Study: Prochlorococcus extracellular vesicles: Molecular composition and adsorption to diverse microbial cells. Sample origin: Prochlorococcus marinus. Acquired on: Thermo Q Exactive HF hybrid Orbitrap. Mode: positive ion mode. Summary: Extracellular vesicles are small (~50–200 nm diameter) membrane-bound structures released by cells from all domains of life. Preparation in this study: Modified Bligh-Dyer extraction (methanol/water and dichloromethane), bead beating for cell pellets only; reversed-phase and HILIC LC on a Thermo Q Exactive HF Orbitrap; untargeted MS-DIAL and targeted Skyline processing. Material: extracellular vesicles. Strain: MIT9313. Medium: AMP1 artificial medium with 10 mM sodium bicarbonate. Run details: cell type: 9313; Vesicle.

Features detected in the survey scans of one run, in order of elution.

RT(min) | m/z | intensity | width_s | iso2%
21.79 | 678.763 | 3.9e4 | 44 | -
21.80 | 277.968 | 4.7e4 | 140 | -
21.80 | 364.955 | 4.5e4 | 25 | -
21.82 | 89.035 | 6.1e4 | 162 | -
21.82 | 866.712 | 4.4e4 | 86 | -
21.84 | 730.793 | 4.4e4 | 70 | -
21.85 | 536.829 | 1.5e5 | 154 | -
21.85 | 117.070 | 5.6e4 | 81 | -
21.85 | 656.781 | 4.3e4 | 26 | -
21.87 | 97.040 | 1.3e5 | 305 | -
21.87 | 228.069 | 9.8e4 | 225 | -
21.87 | 115.095 | 7.2e4 | 368 | -
21.87 | 554.818 | 5.6e4 | 118 | -
21.87 | 188.093 | 5.1e4 | 80 | -
21.87 | 279.159 | 4.5e4 | 77 | -
21.87 | 181.052 | 3.9e4 | 22 | -
21.90 | 129.077 | 2.4e5 | 393 | -
21.90 | 99.075 | 1.8e5 | 437 | -
21.92 | 87.092 | 4.0e5 | 7 | -
21.92 | 142.061 | 3.9e5 | 363 | -
21.92 | 139.087 | 1.5e5 | 437 | -
21.92 | 538.164 | 4.6e4 | 55 | -
21.92 | 212.074 | 4.4e4 | 18 | -
21.92 | 159.067 | 4.3e4 | 37 | -
21.92 | 242.000 | 3.9e4 | 57 | -
21.93 | 144.077 | 2.4e5 | 372 | -
21.93 | 165.114 | 9.2e4 | 309 | -
21.93 | 670.766 | 9.0e4 | 79 | -
21.93 | 124.051 | 7.2e4 | 410 | -
21.93 | 210.072 | 5.0e4 | 8 | -
21.93 | 153.102 | 4.1e4 | 84 | -
21.93 | 196.108 | 4.0e4 | 8 | -
21.93 | 206.104 | 3.8e4 | 13 | -
21.95 | 137.082 | 4.6e5 | 440 | -
21.95 | 113.108 | 6.7e4 | 35 | -
21.95 | 125.090 | 6.2e4 | 286 | -
21.95 | 102.075 | 5.6e4 | 294 | -
21.95 | 163.076 | 4.8e4 | 160 | -
21.95 | 209.103 | 4.0e4 | 30 | -
21.95 | 460.846 | 3.7e4 | 8 | -
21.96 | 111.056 | 4.6e5 | 447 | -
21.96 | 86.061 | 2.0e5 | 767 | -
21.96 | 282.973 | 1.0e5 | 164 | -
21.96 | 117.103 | 4.1e4 | 23 | -
21.96 | 353.936 | 3.8e4 | 12 | -
21.98 | 95.050 | 5.2e4 | 123 | -
21.98 | 163.123 | 4.1e4 | 42 | -
21.99 | 120.056 | 1.0e5 | 382 | -
21.99 | 142.120 | 4.2e4 | 13 | -
22.01 | 189.114 | 4.6e4 | 15 | -
22.01 | 245.186 | 4.0e4 | 49 | -
22.01 | 141.000 | 3.7e4 | 15 | -
22.03 | 84.045 | 6.3e4 | 232 | -
22.03 | 314.002 | 4.1e4 | 64 | -
22.04 | 137.071 | 8.9e4 | 331 | -
22.04 | 216.085 | 8.4e4 | 30 | -
22.04 | 124.076 | 4.6e4 | 127 | -
22.04 | 626.815 | 4.1e4 | 7 | -
22.06 | 110.060 | 1.0e5 | 539 | -
22.06 | 120.085 | 3.8e4 | 8 | -
22.06 | 241.155 | 3.7e4 | 48 | -
22.07 | 87.056 | 4.9e5 | 446 | -
22.07 | 167.082 | 4.1e4 | 41 | -
22.07 | 142.086 | 3.8e4 | 50 | -
22.07 | 556.854 | 3.8e4 | 7 | -
22.09 | 84.056 | 2.4e5 | 433 | -
22.09 | 135.067 | 1.5e5 | 400 | -
22.09 | 105.066 | 1.2e5 | 194 | -
22.09 | 123.055 | 1.1e5 | 238 | -
22.09 | 158.027 | 5.3e4 | 47 | -
22.12 | 158.097 | 3.9e4 | 31 | -
22.13 | 196.017 | 7.2e4 | 174 | -
22.13 | 297.242 | 4.8e4 | 6 | -
22.13 | 99.069 | 4.8e4 | 364 | -
22.13 | 135.077 | 3.8e4 | 15 | -
22.15 | 100.051 | 4.0e5 | 446 | -
22.15 | 153.077 | 2.2e5 | 411 | -
22.15 | 395.893 | 1.8e5 | 62 | -
22.15 | 572.789 | 1.3e5 | 165 | -
22.15 | 146.081 | 4.2e4 | 29 | -
22.15 | 172.133 | 4.0e4 | 7 | -
22.17 | 452.843 | 2.0e5 | 72 | -
22.17 | 648.795 | 5.3e4 | 10 | -
22.17 | 126.075 | 3.9e4 | 44 | -
22.17 | 196.108 | 3.7e4 | 6 | -
22.18 | 391.285 | 1.4e5 | 166 | -
22.18 | 100.059 | 4.1e4 | 70 | -
22.20 | 100.025 | 4.2e4 | 71 | -
22.20 | 180.077 | 3.8e4 | 53 | -
22.21 | 128.118 | 1.5e5 | 8 | -
22.21 | 101.035 | 1.0e5 | 228 | -
22.21 | 364.955 | 5.0e4 | 21 | -
22.21 | 86.080 | 4.0e4 | 22 | -
22.23 | 103.051 | 1.1e5 | 227 | -
22.23 | 692.746 | 9.0e4 | 22 | -
22.23 | 190.050 | 4.0e4 | 60 | -
22.23 | 127.070 | 3.9e4 | 76 | -
22.24 | 438.864 | 9.3e4 | 137 | -
22.26 | 118.062 | 4.0e4 | 49 | -
22.26 | 152.039 | 4.0e4 | 32 | -
22.26 | 227.018 | 4.0e4 | 54 | -
22.29 | 154.990 | 1.3e5 | 169 | -
22.29 | 85.051 | 1.0e5 | 277 | -
22.29 | 113.046 | 3.9e4 | 45 | -
22.31 | 676.771 | 1.5e5 | 84 | -
22.31 | 130.061 | 1.3e5 | 298 | -
22.31 | 578.793 | 7.8e4 | 22 | -
22.31 | 172.153 | 4.7e4 | 46 | -
22.31 | 678.770 | 4.6e4 | 19 | -
22.31 | 172.072 | 3.8e4 | 35 | -
22.32 | 104.090 | 7.1e4 | 14 | -
22.32 | 537.821 | 4.2e4 | 14 | -
22.34 | 93.022 | 5.7e4 | 214 | -
22.34 | 149.071 | 4.1e4 | 19 | -
22.36 | 474.823 | 1.5e5 | 32 | -
22.36 | 714.729 | 6.9e4 | 28 | -
22.36 | 153.114 | 6.2e4 | 78 | -
22.37 | 209.104 | 3.8e4 | 17 | -
22.39 | 458.848 | 4.1e5 | 36 | 18
22.39 | 698.754 | 1.1e5 | 22 | 47
22.39 | 556.827 | 1.0e5 | 15 | -
22.39 | 417.875 | 7.9e4 | 47 | -
22.39 | 521.845 | 7.9e4 | 29 | -
22.39 | 594.782 | 7.0e4 | 17 | -
22.39 | 818.702 | 4.4e4 | 9 | -
22.39 | 181.052 | 3.8e4 | 13 | -
22.40 | 360.912 | 4.7e4 | 55 | -
22.40 | 376.847 | 4.0e4 | 24 | -
22.42 | 338.902 | 9.5e4 | 46 | -
22.42 | 133.076 | 5.1e4 | 196 | -
22.42 | 736.717 | 3.8e4 | 10 | -
22.43 | 90.092 | 5.0e5 | 790 | -
22.45 | 401.898 | 2.9e5 | 47 | -
22.45 | 278.881 | 2.0e5 | 46 | -
22.45 | 297.916 | 1.8e5 | 57 | -
22.45 | 104.082 | 1.0e5 | 62 | -
22.45 | 543.827 | 5.7e4 | 42 | -
22.45 | 403.895 | 5.1e4 | 27 | -
22.46 | 322.966 | 4.9e5 | 59 | 14
22.46 | 256.899 | 5.0e4 | 29 | -
22.46 | 481.832 | 4.9e4 | 42 | -
22.48 | 616.765 | 7.0e4 | 33 | -
22.48 | 464.894 | 5.3e4 | 46 | -
22.48 | 482.829 | 5.0e4 | 42 | -
22.50 | 238.894 | 3.9e4 | 10 | -
22.51 | 496.804 | 1.1e5 | 34 | -
22.51 | 622.759 | 4.0e4 | 12 | -
22.53 | 480.828 | 2.8e5 | 45 | -
22.53 | 600.789 | 1.3e5 | 42 | -
22.53 | 578.807 | 1.3e5 | 45 | -
22.53 | 402.899 | 5.4e4 | 43 | -
22.53 | 124.076 | 4.1e4 | 53 | -
22.54 | 126.103 | 5.4e5 | 15 | -
22.54 | 86.072 | 4.0e5 | 67 | -
22.54 | 281.938 | 1.5e5 | 59 | -
22.54 | 259.964 | 1.1e5 | 52 | -
22.54 | 156.113 | 9.3e4 | 11 | -
22.54 | 157.109 | 5.3e4 | 73 | -
22.54 | 398.828 | 5.1e4 | 43 | -
22.54 | 257.930 | 4.4e4 | 39 | -
22.56 | 150.103 | 1.6e5 | 56 | -
22.56 | 736.723 | 4.9e4 | 32 | -
22.56 | 199.949 | 3.7e4 | 15 | -
22.59 | 458.862 | 6.8e4 | 36 | -
22.61 | 111.092 | 5.5e5 | 14 | -
22.61 | 158.922 | 2.3e5 | 48 | -
22.61 | 138.103 | 1.7e5 | 431 | -
22.61 | 152.118 | 9.1e4 | 10 | -
22.61 | 117.103 | 7.0e4 | 34 | -
22.61 | 144.113 | 4.3e4 | 9 | -
22.62 | 360.884 | 2.4e5 | 42 | -
22.62 | 137.980 | 4.6e4 | 51 | -
22.64 | 303.921 | 4.6e5 | 48 | -
22.64 | 698.763 | 6.5e4 | 8 | -
22.64 | 423.880 | 6.2e4 | 41 | -
22.64 | 518.786 | 4.6e4 | 43 | -
22.65 | 113.108 | 1.2e5 | 10 | -
22.65 | 420.809 | 4.7e4 | 26 | -
22.65 | 322.845 | 4.1e4 | 6 | -
22.67 | 382.853 | 1.7e5 | 41 | -
22.67 | 404.835 | 1.5e5 | 35 | -
22.67 | 99.092 | 1.1e5 | 149 | -
22.67 | 720.747 | 1.1e5 | 40 | -
22.69 | 102.067 | 3.4e5 | 380 | -
22.69 | 113.091 | 8.6e4 | 432 | -
22.69 | 112.076 | 8.0e4 | 298 | -
22.69 | 299.950 | 5.7e4 | 58 | -
22.69 | 184.978 | 3.9e4 | 17 | -
22.73 | 310.913 | 4.0e4 | 16 | -
22.75 | 136.087 | 4.0e5 | 448 | -
22.75 | 300.863 | 5.3e4 | 39 | -
22.75 | 862.686 | 3.8e4 | 16 | -
22.75 | 142.123 | 3.7e4 | 13 | -
22.76 | 231.116 | 2.3e5 | 140 | -
22.76 | 178.098 | 9.2e4 | 513 | -
22.76 | 212.074 | 6.0e4 | 16 | -
22.76 | 840.706 | 6.0e4 | 35 | -
22.76 | 142.120 | 4.0e4 | 9 | -
22.78 | 127.098 | 7.3e4 | 68 | -
22.80 | 122.097 | 4.1e4 | 14 | -
